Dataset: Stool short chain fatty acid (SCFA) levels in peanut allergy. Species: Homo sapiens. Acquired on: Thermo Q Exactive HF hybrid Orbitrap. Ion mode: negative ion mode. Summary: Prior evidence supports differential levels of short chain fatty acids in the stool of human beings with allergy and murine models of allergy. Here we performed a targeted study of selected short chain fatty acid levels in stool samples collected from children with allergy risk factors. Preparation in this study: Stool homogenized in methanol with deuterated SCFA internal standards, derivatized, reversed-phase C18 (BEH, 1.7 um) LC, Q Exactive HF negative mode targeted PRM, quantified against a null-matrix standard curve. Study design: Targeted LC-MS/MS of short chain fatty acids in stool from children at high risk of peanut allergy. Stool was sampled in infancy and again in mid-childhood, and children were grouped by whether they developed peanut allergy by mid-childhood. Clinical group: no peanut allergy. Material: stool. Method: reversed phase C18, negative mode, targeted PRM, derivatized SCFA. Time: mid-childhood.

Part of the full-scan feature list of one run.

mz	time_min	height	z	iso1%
174.997	6.94	2.1e4	-	-
460.159	6.94	1.9e4	-	-
227.092	6.94	1.6e4	-	-
162.019	6.94	1.6e4	-	-
292.987	6.94	1.5e4	-	-
298.105	6.94	1.5e4	-	-
199.936	6.94	1.4e4	-	-
199.899	6.94	1.1e4	-	-
272.072	6.94	2.6e4	-	-
155.031	6.94	1.3e4	-	-
314.924	6.94	1.3e4	-	-
264.935	6.95	2.0e4	-	-
327.975	6.95	1.8e4	-	-
342.967	6.95	1.5e4	-	-
157.050	6.95	1.4e4	-	-
172.929	6.95	1.0e4	-	-
221.903	6.95	1.4e4	-	-
164.046	6.95	1.2e4	-	-
417.154	6.95	1.2e4	-	-
169.086	6.95	7.6e3	-	-
218.321	6.96	1.3e4	-	-
332.938	6.96	1.3e4	-	-
287.999	6.96	1.2e4	-	-
180.912	6.96	9.0e3	-	-
190.888	6.96	7.3e3	-	-
405.877	6.96	1.1e4	-	-
288.937	6.96	9.9e3	-	-
181.017	6.96	9.7e3	-	-
166.943	6.96	6.5e3	-	-
182.896	6.96	1.3e4	-	-
159.979	6.96	1.3e4	-	-
462.880	6.96	1.0e4	-	-
228.964	6.96	7.5e3	-	-
384.876	6.96	6.4e3	-	-
469.914	6.96	5.4e3	-	-
304.964	6.97	2.7e4	-	-
292.106	6.97	1.3e4	-	-
194.988	6.97	9.9e3	-	-
231.956	6.97	6.5e3	-	-
306.962	6.97	2.1e4	-	-
283.947	6.97	9.0e3	-	-
415.867	6.97	7.7e3	-	-
168.920	6.97	6.0e3	-	-
272.945	6.97	5.9e3	-	-
271.902	6.97	5.8e3	-	-
308.908	6.97	4.9e3	-	-
396.883	6.98	5.3e3	-	-
193.050	6.99	6.1e3	-	-
345.865	6.99	5.8e3	-	-
196.885	6.99	5.3e3	-	-
254.942	6.99	5.3e3	-	-
170.870	6.99	1.4e4	-	-
388.892	6.99	1.1e4	-	-
373.906	6.99	1.1e4	-	-
294.886	6.99	1.0e4	-	-
208.021	6.99	9.4e3	-	-
323.939	6.99	6.3e3	-	-
316.907	6.99	6.0e3	-	-
423.844	6.99	5.6e3	-	-
301.935	7.00	1.0e4	-	-
316.888	7.00	9.8e3	-	-
180.931	7.00	6.5e3	-	-
259.920	7.00	6.1e3	-	-
243.124	7.00	5.3e3	-	-
289.891	7.00	5.3e3	-	-
174.996	7.00	2.5e4	-	-
235.990	7.00	1.5e4	-	-
181.016	7.00	1.3e4	-	-
213.056	7.00	1.2e4	-	-
207.984	7.00	6.9e3	-	-
243.011	7.00	6.7e3	-	-
249.905	7.00	6.6e3	-	-
168.905	7.00	6.0e3	-	-
287.913	7.00	5.2e3	-	-
241.892	7.00	7.6e3	-	-
235.864	7.01	8.1e3	-	-
420.860	7.01	6.9e3	-	-
154.927	7.01	5.1e3	-	-
199.899	7.02	1.1e4	-	-
210.928	7.02	5.8e3	-	-
189.870	7.02	4.9e3	-	-
198.922	7.02	6.4e3	-	-
435.895	7.02	5.1e3	-	-
464.879	7.03	5.4e3	-	-
324.909	7.03	4.8e3	-	-
213.904	7.03	5.2e3	-	-
434.874	7.03	5.0e3	-	-
249.919	7.04	9.7e3	-	-
199.899	7.04	9.0e3	-	-
365.890	7.04	6.5e3	-	-
354.896	7.04	6.2e3	-	-
239.123	7.04	5.7e3	-	-
226.900	7.04	4.8e3	-	-
255.951	7.04	1.6e4	-	-
209.079	7.04	9.0e3	-	-
492.807	7.04	5.3e3	-	-
277.915	7.05	1.5e4	-	-
204.937	7.05	7.0e3	-	-
310.858	7.05	4.7e3	-	-
392.847	7.05	6.6e3	-	-
160.892	7.05	6.2e3	-	-
355.894	7.05	5.4e3	-	-
177.952	7.05	5.4e3	-	-
402.899	7.05	4.9e3	-	-
294.915	7.05	4.9e3	-	-
199.899	7.06	1.3e4	-	-
284.955	7.06	5.6e3	-	-
166.943	7.06	5.4e3	-	-
356.925	7.06	5.3e3	-	-
377.858	7.06	5.0e3	-	-
173.118	7.06	6.9e3	-	-
193.932	7.07	5.0e3	-	-
210.930	7.07	5.4e3	-	-
296.089	7.07	4.8e3	-	-
279.955	7.08	1.2e4	-	-
189.053	7.08	5.6e3	-	-
200.919	7.08	5.6e3	-	-
158.014	7.08	5.3e3	-	-
281.855	7.08	5.0e3	-	-
442.149	7.08	2.1e4	1	19
214.892	7.08	2.1e4	-	-
174.916	7.08	1.3e4	-	-
295.882	7.08	8.6e3	-	-
188.907	7.08	7.6e3	-	-
180.931	7.08	7.1e3	-	-
237.898	7.08	5.9e3	-	-
220.913	7.08	5.9e3	-	-
290.972	7.08	5.4e3	-	-
399.920	7.09	1.3e4	-	-
193.926	7.09	6.7e3	-	-
226.901	7.09	6.2e3	-	-
369.922	7.09	5.7e3	-	-
375.844	7.10	1.3e4	-	-
189.017	7.10	6.5e3	-	-
392.870	7.10	5.7e3	-	-
287.045	7.10	1.3e4	-	-
348.121	7.10	1.0e4	-	-
183.913	7.10	6.9e3	-	-
366.931	7.10	6.6e3	-	-
241.039	7.10	6.5e3	-	-
290.874	7.10	5.3e3	-	-
355.894	7.10	4.9e3	-	-
363.876	7.10	4.8e3	-	-
154.014	7.10	4.7e3	-	-
197.043	7.10	4.7e3	-	-
180.912	7.11	5.1e3	-	-
367.907	7.12	9.5e3	-	-
365.890	7.12	7.2e3	-	-
324.909	7.12	5.3e3	-	-
219.863	7.12	4.7e3	-	-
363.870	7.12	9.3e3	-	-
421.843	7.12	6.1e3	-	-
167.071	7.12	5.9e3	-	-
199.898	7.13	1.0e4	-	-
159.886	7.13	7.4e3	-	-
242.876	7.13	6.6e3	-	-
155.873	7.13	6.6e3	-	-
224.913	7.13	9.5e3	-	-
207.878	7.13	6.8e3	-	-
438.875	7.13	6.2e3	-	-
230.766	7.13	6.0e3	-	-
199.097	7.13	5.2e3	-	-
256.921	7.14	9.7e3	-	-
265.911	7.14	6.6e3	-	-
237.908	7.14	5.2e3	-	-
418.847	7.14	5.1e3	-	-
283.930	7.14	4.9e3	-	-
415.867	7.14	7.3e3	-	-
210.929	7.14	5.3e3	-	-
463.897	7.14	7.0e3	-	-
492.807	7.14	6.3e3	-	-
163.039	7.14	4.9e3	-	-
271.921	7.15	2.7e4	-	-
379.923	7.15	1.3e4	1	39
294.986	7.15	1.1e4	-	-
172.867	7.15	8.1e3	-	-
152.925	7.15	6.7e3	-	-
410.813	7.15	6.6e3	-	-
271.902	7.15	5.9e3	-	-
186.934	7.15	5.3e3	-	-
256.937	7.15	5.0e3	-	-
401.883	7.15	4.9e3	-	-
184.918	7.15	1.8e4	-	-
227.093	7.15	1.4e4	-	-
389.892	7.15	6.9e3	-	-
334.881	7.15	6.8e3	-	-
196.885	7.15	5.8e3	-	-
204.966	7.16	1.3e4	-	-
250.145	7.16	1.2e4	-	-
232.764	7.16	6.4e3	-	-
489.830	7.16	6.3e3	-	-
194.966	7.16	5.8e3	-	-
239.123	7.16	5.0e3	-	-
377.844	7.17	6.9e3	-	-
237.898	7.17	5.1e3	-	-
174.915	7.17	2.0e4	-	-
166.907	7.17	1.7e4	-	-
482.878	7.18	5.0e3	-	-
155.045	7.18	7.0e3	-	-
156.895	7.18	6.2e3	-	-
447.910	7.18	6.0e3	-	-
292.871	7.18	4.9e3	-	-
215.010	7.19	2.1e4	-	-
160.841	7.19	1.4e4	-	-
400.910	7.19	8.2e3	-	-
196.944	7.19	5.6e3	-	-
226.911	7.19	5.6e3	-	-
261.851	7.19	5.2e3	-	-
171.019	7.19	5.4e3	-	-
435.895	7.19	4.8e3	-	-
180.041	7.19	2.9e4	-	-
267.887	7.19	6.4e3	-	-
344.980	7.19	5.5e3	-	-
151.012	7.20	6.1e3	-	-
272.945	7.20	5.6e3	-	-
240.903	7.20	4.9e3	-	-
168.905	7.21	6.9e3	-	-
193.932	7.21	5.2e3	-	-
391.889	7.21	4.7e3	-	-
270.949	7.21	4.7e3	-	-
235.991	7.21	1.5e4	-	-
384.863	7.21	6.3e3	-	-
220.913	7.21	4.7e3	-	-
417.926	7.22	8.6e3	-	-
226.928	7.22	8.0e3	-	-
339.912	7.22	7.5e3	-	-
259.920	7.22	5.8e3	-	-
401.883	7.22	5.2e3	-	-
168.002	7.22	1.2e4	-	-
199.899	7.22	1.1e4	-	-
179.034	7.22	4.7e3	-	-
162.838	7.22	1.2e4	-	-
193.050	7.22	5.3e3	-	-
290.874	7.22	5.0e3	-	-
380.924	7.23	6.3e3	-	-
180.813	7.23	8.3e3	-	-
235.963	7.24	5.7e3	-	-
158.014	7.24	5.6e3	-	-
433.838	7.24	4.8e3	-	-
365.890	7.24	8.5e3	-	-
254.942	7.24	6.0e3	-	-
215.010	7.25	1.7e4	-	-
199.899	7.25	1.2e4	-	-
168.905	7.25	5.7e3	-	-
301.095	7.26	5.9e3	-	-
169.086	7.26	5.3e3	-	-
298.888	7.26	4.7e3	-	-
174.996	7.27	2.4e4	-	-
352.873	7.27	8.1e3	-	-
164.999	7.27	7.4e3	-	-
378.215	7.27	5.9e3	-	-
189.053	7.27	5.2e3	-	-
237.956	7.27	5.1e3	-	-
352.920	7.27	8.4e3	-	-
267.887	7.27	6.9e3	-	-
227.967	7.27	6.7e3	-	-
231.956	7.27	5.4e3	-	-
265.890	7.28	1.8e4	-	-
344.980	7.28	6.3e3	-	-
464.879	7.28	6.1e3	-	-
154.014	7.28	4.8e3	-	-
207.984	7.28	6.9e3	-	-
256.937	7.28	6.8e3	-	-
411.117	7.28	6.8e3	-	-
163.039	7.28	6.0e3	-	-
197.043	7.28	5.0e3	-	-
255.822	7.28	4.7e3	-	-
214.145	7.29	1.9e4	-	-
324.859	7.29	9.3e3	-	-
219.863	7.29	5.1e3	-	-
322.887	7.30	1.7e4	-	-
182.065	7.30	1.6e4	-	-
181.016	7.30	1.2e4	-	-
365.975	7.30	5.5e3	-	-
225.916	7.30	6.9e3	-	-
237.898	7.30	5.3e3	-	-
348.860	7.30	5.2e3	-	-
363.978	7.31	8.2e3	-	-
355.856	7.31	9.8e3	-	-
228.903	7.31	9.4e3	-	-
267.076	7.31	8.7e3	-	-
321.943	7.31	8.4e3	-	-
365.890	7.31	6.9e3	-	-
198.922	7.31	6.3e3	-	-
411.856	7.31	5.7e3	-	-
324.909	7.31	5.7e3	-	-
284.932	7.31	5.6e3	-	-
380.924	7.31	5.5e3	-	-
410.813	7.31	5.5e3	-	-
189.870	7.31	5.4e3	-	-
199.939	7.31	5.2e3	-	-
334.066	7.32	2.1e4	-	-
380.072	7.32	2.0e4	-	-
362.969	7.32	1.6e4	-	-
179.046	7.32	1.3e4	-	-
364.967	7.32	1.2e4	-	-
390.944	7.32	8.5e3	-	-
478.989	7.32	6.8e3	-	-
199.059	7.32	6.2e3	-	-
292.871	7.32	5.3e3	-	-
302.040	7.32	9.8e3	-	-
411.002	7.32	7.5e3	-	-
192.932	7.32	6.5e3	-	-
401.883	7.32	6.0e3	-	-
350.111	7.33	8.0e3	-	-
400.973	7.33	7.8e3	-	-
169.086	7.33	5.6e3	-	-
342.825	7.33	5.3e3	-	-
294.986	7.34	1.1e4	-	-
350.859	7.34	9.5e3	-	-
374.038	7.34	8.4e3	-	-
307.047	7.34	8.2e3	-	-
222.886	7.34	6.2e3	-	-
363.876	7.34	4.9e3	-	-
261.042	7.34	1.3e4	-	-
246.029	7.34	1.2e4	-	-
237.925	7.34	8.0e3	-	-
288.915	7.34	6.6e3	-	-
323.939	7.34	6.2e3	-	-
243.124	7.34	6.1e3	-	-
249.031	7.34	5.0e3	-	-
215.010	7.35	2.8e4	-	-
325.902	7.35	2.0e4	-	-
199.899	7.35	1.2e4	-	-
415.867	7.35	7.9e3	-	-
243.011	7.35	6.6e3	-	-
355.894	7.35	5.6e3	-	-
441.893	7.35	5.5e3	-	-
282.880	7.35	5.4e3	-	-
289.891	7.35	5.0e3	-	-
323.901	7.35	8.8e3	-	-
456.192	7.35	6.5e3	-	-
196.944	7.35	5.4e3	-	-
197.043	7.35	4.7e3	-	-
155.873	7.36	6.9e3	-	-
232.764	7.36	5.8e3	-	-
237.956	7.36	5.5e3	-	-
482.878	7.36	5.2e3	-	-
290.950	7.36	4.9e3	-	-
361.873	7.36	2.4e4	-	-
420.215	7.36	2.2e4	-	-
339.912	7.36	8.2e3	-	-
308.908	7.36	5.2e3	-	-
215.010	7.37	2.6e4	-	-
223.902	7.37	9.9e3	-	-
199.898	7.37	8.6e3	-	-
320.904	7.37	1.2e4	-	-
154.014	7.37	5.2e3	-	-
151.012	7.38	5.6e3	-	-
231.956	7.38	5.2e3	-	-
468.898	7.38	5.1e3	-	-
188.887	7.38	4.8e3	-	-
248.891	7.38	4.7e3	-	-
340.023	7.39	1.1e4	-	-
210.930	7.39	4.7e3	-	-
280.939	7.39	5.4e3	-	-
319.890	7.39	4.7e3	-	-
296.145	7.40	1.8e4	-	-
199.899	7.40	1.2e4	-	-
171.019	7.40	6.8e3	-	-
179.981	7.40	4.8e3	-	-
174.997	7.40	2.0e4	-	-
194.966	7.40	5.2e3	-	-
181.016	7.41	9.8e3	-	-
495.847	7.41	9.4e3	-	-
207.984	7.41	6.0e3	-	-
375.107	7.41	5.9e3	-	-
392.097	7.41	4.9e3	-	-
235.989	7.41	1.3e4	-	-
442.895	7.41	1.2e4	-	-
169.050	7.41	5.9e3	-	-
234.762	7.41	5.5e3	-	-
205.840	7.41	2.5e4	-	-
475.861	7.42	6.4e3	-	-
290.874	7.42	5.3e3	-	-
192.971	7.42	7.2e3	-	-
168.906	7.43	7.9e3	-	-
343.894	7.43	6.9e3	-	-
411.117	7.43	6.8e3	-	-
316.907	7.43	6.6e3	-	-
293.126	7.43	6.3e3	-	-
245.140	7.43	5.5e3	-	-
242.876	7.44	6.5e3	-	-
379.076	7.44	5.6e3	-	-
210.930	7.44	4.9e3	-	-
363.877	7.44	7.0e3	-	-
295.906	7.44	5.7e3	-	-
317.893	7.44	4.9e3	-	-
252.904	7.45	1.1e4	-	-
423.844	7.45	6.0e3	-	-
174.914	7.45	2.4e4	-	-
356.831	7.45	1.3e4	-	-
392.847	7.45	5.3e3	-	-
492.807	7.45	4.8e3	-	-
178.025	7.46	2.4e4	-	-
187.873	7.46	7.4e3	-	-
199.939	7.46	6.3e3	-	-
363.889	7.46	5.9e3	-	-
248.891	7.46	4.7e3	-	-
193.050	7.46	4.8e3	-	-
